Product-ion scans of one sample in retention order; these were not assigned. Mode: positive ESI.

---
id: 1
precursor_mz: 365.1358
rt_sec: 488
mz: [365.134,363.266,363.148,348.324,321.877,320.075,309.242,282.867,243.101,230.924,227.877,226.947,200.913,192.177,184.992,158.964,95.084]
intensity: [100.00,15.78,5.64,13.16,13.54,18.42,12.41,6.02,15.78,13.54,19.92,18.80,16.92,8.65,13.54,56.79,15.42]

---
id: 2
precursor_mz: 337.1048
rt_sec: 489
mz: [337.105,335.161,319.282,310.898,299.246,293.250,292.204,291.260,290.331,280.768,252.874,241.026,227.760,151.187,147.113,97.129,85.114]
intensity: [100.00,27.91,44.97,33.33,31.79,35.67,10.08,48.07,11.63,11.63,46.51,36.43,4.65,4.65,28.69,48.83,17.83]

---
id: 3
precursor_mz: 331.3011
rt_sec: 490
mz: [331.302,329.244,313.286,311.298,298.871,291.881,285.024,270.233,248.242,231.169,206.880,193.107,150.862,149.140,149.061,129.090,124.093,96.015,95.088,80.944]
intensity: [97.46,36.23,19.38,12.76,23.97,18.37,24.49,22.96,25.51,26.03,32.64,23.47,10.21,6.12,100.00,22.96,22.45,30.10,19.90,18.37]

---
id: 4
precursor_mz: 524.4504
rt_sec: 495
mz: [524.446,510.422,509.431,508.421,507.430,491.820,487.333,464.416,463.401,382.353,360.268,308.834,307.234,283.179,239.177,195.137,164.919,133.084,114.092,110.035,99.113,97.103]
intensity: [100.00,14.72,14.26,19.71,86.23,16.15,15.67,14.49,15.20,14.72,14.49,14.26,14.01,38.01,14.49,21.14,14.97,13.78,15.67,15.44,14.26,14.72]

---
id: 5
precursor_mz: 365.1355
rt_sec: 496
mz: [365.139,363.299,314.865,311.224,301.278,269.224,222.039,187.150,173.153,158.108,151.106,123.079,111.116,90.976,89.057]
intensity: [100.00,39.45,47.71,25.68,26.61,39.45,42.21,43.12,32.10,43.12,54.15,40.36,45.87,55.96,50.44]

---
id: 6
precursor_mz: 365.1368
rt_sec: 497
mz: [365.137,363.296,347.335,347.301,339.173,241.192,193.193,177.123,151.092,149.024,107.968]
intensity: [100.00,34.74,16.16,14.97,34.74,25.15,43.70,38.33,30.54,29.35,26.95]

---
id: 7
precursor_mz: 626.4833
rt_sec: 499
mz: [626.476,624.482,613.892,609.565,609.467,581.461,565.426,533.643,469.287,449.387,437.349,308.296,293.211,233.184,226.948,219.220,179.110,162.060,133.082,125.058,119.087,99.048]
intensity: [100.00,67.63,35.25,40.28,42.46,56.84,33.11,38.13,35.25,32.37,34.52,47.49,36.69,47.49,41.72,36.69,43.16,50.34,37.40,64.75,53.96,39.58]

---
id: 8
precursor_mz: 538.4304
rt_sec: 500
mz: [538.432,521.411,493.414,469.287,403.065,387.247,312.161,310.040,299.291,295.691,245.188,243.005,232.134,221.267,216.125,177.126,169.202,140.074,133.087,117.961,114.088,87.043]
intensity: [100.00,29.88,34.25,21.91,20.72,19.92,25.10,23.51,21.12,20.32,21.12,22.31,22.71,30.27,19.92,26.68,21.51,19.92,37.45,21.12,21.51,21.91]

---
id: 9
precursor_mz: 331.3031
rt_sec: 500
mz: [331.303,329.273,315.292,308.205,265.146,244.911,218.964,207.118,157.147,149.094,149.062,149.021,147.084,135.084,132.976,121.069,99.909,95.014,89.059]
intensity: [79.35,23.33,40.67,26.66,24.67,26.00,22.00,22.00,34.67,37.33,100.00,32.01,34.01,29.32,29.32,36.01,4.00,40.67,28.66]

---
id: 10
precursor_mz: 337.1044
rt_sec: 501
mz: [337.101,335.270,320.292,287.857,275.193,259.169,250.273,206.123,203.183,202.894,173.135,163.119,151.096,149.126,123.865,111.113,89.063]
intensity: [100.00,26.10,26.81,4.35,31.88,11.60,4.35,34.79,36.96,31.15,19.57,36.96,43.48,57.23,4.35,28.27,35.50]

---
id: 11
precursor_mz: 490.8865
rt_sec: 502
mz: [488.198,469.231,456.329,449.384,366.299,314.826,263.149,255.234,254.987,251.037,233.169,229.190,217.111,216.131,209.162,203.160,201.112,192.902,173.154,159.084,133.086,115.112]
intensity: [35.79,33.33,34.57,37.04,33.33,42.60,32.10,43.21,35.79,40.11,39.50,38.28,37.04,41.97,46.92,43.21,37.04,39.50,100.00,40.75,30.86,90.72]

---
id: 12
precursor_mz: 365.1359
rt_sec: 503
mz: [365.140,363.295,363.251,347.312,325.303,319.279,317.176,279.181,264.990,255.209,228.920,226.942,189.100,184.886,181.946,179.091,163.078,158.964,151.096,149.024,119.087,90.987]
intensity: [100.00,29.27,25.00,32.93,39.62,24.39,32.93,24.39,28.66,25.00,33.54,20.73,21.95,19.51,31.10,20.12,27.44,22.56,31.10,19.51,34.77,22.56]

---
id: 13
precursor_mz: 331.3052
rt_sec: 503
mz: [326.965,315.154,314.265,313.290,286.180,284.823,233.156,221.163,207.126,162.903,150.064,149.058,139.148,131.087,127.145,118.950,115.064,99.114,97.103]
intensity: [22.30,22.30,35.13,41.89,7.43,33.11,34.45,40.55,44.60,34.45,27.03,100.00,41.21,24.33,32.42,47.29,33.79,35.82,45.26]

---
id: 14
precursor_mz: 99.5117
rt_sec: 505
mz: [99.510]
intensity: [100.00]

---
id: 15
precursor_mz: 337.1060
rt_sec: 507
mz: [337.105,335.278,335.205,335.180,320.278,277.268,276.858,268.100,264.153,262.930,261.253,209.194,195.093,186.882,125.132,107.968,97.115,97.099]
intensity: [100.00,35.55,48.88,37.04,42.21,14.82,9.63,36.30,49.63,26.66,46.66,45.19,36.30,43.70,37.77,13.33,28.15,37.77]

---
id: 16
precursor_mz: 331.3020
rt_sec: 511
mz: [329.248,314.290,313.287,294.738,281.208,279.198,261.192,251.277,235.142,209.119,204.070,182.892,179.147,149.057,146.990,133.098,131.089,117.073,113.077]
intensity: [21.56,28.74,51.51,28.15,34.13,35.94,38.33,14.37,18.57,35.33,23.95,31.74,34.74,100.00,23.95,19.17,36.52,23.95,35.94]

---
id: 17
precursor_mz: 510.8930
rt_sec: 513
mz: [509.370,509.359,488.343,483.339,423.344,381.319,327.760,298.937,285.192,270.213,251.189,240.856,207.097,174.161,174.138,173.153,146.092,136.100,117.090,115.112,115.075,93.863]
intensity: [53.61,89.11,44.56,49.10,72.71,50.93,49.10,44.56,45.46,49.10,56.35,47.27,54.54,79.98,50.00,100.00,58.20,52.73,49.10,52.73,64.55,70.02]

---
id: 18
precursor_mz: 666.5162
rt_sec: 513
mz: [666.515,623.563,576.890,576.007,427.338,360.237,346.793,305.246,285.212,264.263,262.711,257.250,243.158,237.223,226.955,221.163,215.130,211.093,209.111,183.214,177.162,153.089]
intensity: [100.00,17.38,18.80,15.10,22.79,15.95,19.95,16.53,14.53,17.38,18.24,14.53,52.69,17.94,19.09,17.66,30.20,21.08,15.10,15.67,15.38,16.81]

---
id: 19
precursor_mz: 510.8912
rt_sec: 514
mz: [509.343,508.419,471.805,465.342,376.995,310.264,281.261,269.716,269.175,261.205,244.168,233.170,226.951,203.158,190.118,173.176,173.152,137.093,117.090,115.118,101.099,100.082]
intensity: [45.46,32.74,33.33,33.94,34.55,33.94,34.55,42.43,37.57,39.99,39.99,66.65,31.52,36.35,40.60,35.77,100.00,35.16,83.01,35.16,35.16,35.16]

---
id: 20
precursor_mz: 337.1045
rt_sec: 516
mz: [337.103,335.296,331.713,321.332,319.293,312.871,291.155,280.894,235.902,227.065,222.185,220.021,211.096,192.149,183.064,180.878,167.073,161.046,151.096,145.020,95.084,89.061]
intensity: [100.00,11.34,9.02,10.05,11.85,12.89,16.24,10.05,13.15,16.75,4.38,5.41,15.98,14.17,17.00,14.17,10.31,11.85,11.85,8.25,17.53,16.49]

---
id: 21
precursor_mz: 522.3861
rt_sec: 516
mz: [522.385,513.865,417.296,384.295,382.332,381.323,355.244,313.196,301.223,272.197,252.877,243.126,233.177,231.196,185.145,184.889,181.055,173.151,122.108,115.111,105.044,81.042]
intensity: [80.18,47.92,63.62,47.12,76.03,77.69,51.22,49.58,50.39,55.37,53.71,48.75,53.71,48.75,69.43,67.77,46.29,81.01,45.46,100.00,46.29,54.54]

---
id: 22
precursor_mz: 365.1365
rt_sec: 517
mz: [365.134,363.391,363.190,340.734,337.312,328.873,326.340,321.296,321.264,296.864,292.265,265.075,252.876,220.039,203.183,201.094,184.890,166.950,101.058,90.975]
intensity: [100.00,8.44,23.38,33.11,3.90,20.13,20.78,20.13,5.84,35.72,30.52,33.76,38.96,30.52,28.56,37.01,38.31,3.90,38.31,42.21]

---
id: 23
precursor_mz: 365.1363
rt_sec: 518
mz: [365.139,348.280,347.328,344.820,325.049,322.034,308.904,282.994,252.211,231.054,226.949,203.988,186.887,184.889,165.088,156.923,136.098,119.002,90.978]
intensity: [100.00,35.08,50.00,64.89,33.33,5.26,27.20,35.96,31.57,33.33,53.52,54.39,36.84,48.24,50.00,60.55,57.03,20.18,57.03]

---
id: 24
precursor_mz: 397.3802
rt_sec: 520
mz: [397.383,395.371,395.340,381.326,378.336,369.224,301.292,287.271,215.186,209.197,209.088,202.169,201.159,177.165,175.157,173.111,163.150,160.132,133.082,123.119,97.097,90.978]
intensity: [100.00,46.36,47.27,39.99,54.54,38.18,38.18,38.18,55.47,54.54,38.18,48.19,56.35,42.72,40.92,41.82,48.19,41.82,51.81,53.61,49.10,63.62]

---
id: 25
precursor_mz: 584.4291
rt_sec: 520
mz: [584.426,582.418,581.291,570.676,516.245,514.791,501.375,453.366,414.390,410.784,369.805,369.342,359.310,314.124,278.809,252.865,203.143,174.099,171.119,157.088,130.158,107.968]
intensity: [100.00,56.70,61.12,56.70,61.12,77.81,67.82,57.78,57.78,64.47,68.90,58.91,61.12,68.90,56.70,56.70,55.56,54.45,67.82,61.12,58.91,55.56]

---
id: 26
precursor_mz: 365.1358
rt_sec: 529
mz: [365.137,349.037,320.865,252.864,238.864,227.955,226.952,222.858,217.991,195.187,184.890,179.089,173.090,151.103,133.089,113.130,99.048,90.977]
intensity: [100.00,20.00,12.19,22.44,22.44,29.76,60.50,27.32,20.97,5.85,24.88,25.37,6.83,20.00,23.90,25.85,30.25,37.08]

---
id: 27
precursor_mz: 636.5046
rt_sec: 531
mz: [636.504,634.527,588.729,503.362,498.921,414.272,366.292,364.889,364.237,348.205,316.794,303.184,282.937,280.898,256.233,252.877,252.229,244.156,243.159,238.904,187.921,118.972]
intensity: [51.42,13.35,18.47,13.64,13.92,13.64,12.78,18.18,17.04,13.64,15.05,14.49,21.88,14.77,17.33,16.76,14.21,13.07,100.00,13.64,18.18,13.35]

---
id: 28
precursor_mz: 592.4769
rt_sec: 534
mz: [592.481,577.454,574.586,572.872,507.004,397.325,373.230,365.106,349.208,347.200,321.863,303.207,295.192,281.205,251.063,244.161,243.159,239.919,215.165,159.117,120.988,90.978]
intensity: [32.10,11.60,12.35,14.32,14.07,13.83,13.33,15.06,12.60,12.35,13.09,11.85,11.60,12.84,11.85,15.55,100.00,11.36,20.74,14.82,13.33,11.60]

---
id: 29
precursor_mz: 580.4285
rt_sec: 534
mz: [577.944,577.442,569.931,569.442,446.316,419.301,356.790,337.261,327.760,308.247,307.244,298.745,274.881,272.199,269.722,243.174,233.178,214.153,201.108,173.155,115.111,81.038]
intensity: [50.73,46.31,52.20,41.87,40.41,34.99,36.94,35.47,36.94,34.47,43.36,66.50,33.98,66.02,58.11,42.36,47.29,59.13,43.36,98.54,100.00,36.94]

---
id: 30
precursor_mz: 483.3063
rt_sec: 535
mz: [483.308,450.745,435.368,426.360,381.315,350.818,338.829,320.836,314.857,304.832,300.809,296.097,290.839,284.816,276.884,249.145,227.125,226.952,206.192,184.884,163.147,141.130]
intensity: [100.00,29.10,25.68,17.47,14.04,21.23,15.76,15.06,14.04,17.81,16.10,17.13,17.13,16.10,15.41,22.95,18.15,26.71,19.52,16.10,15.76,15.76]

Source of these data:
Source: Homo sapiens
MS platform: maXis
Study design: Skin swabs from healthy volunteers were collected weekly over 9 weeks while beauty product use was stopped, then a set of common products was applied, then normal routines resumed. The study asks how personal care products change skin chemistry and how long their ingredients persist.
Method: C18 positive ESI, maXis Q-TOF
Treatment: personal products resumed
Clinical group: healthy
Material: skin swab, Face
Time: week 8
Study: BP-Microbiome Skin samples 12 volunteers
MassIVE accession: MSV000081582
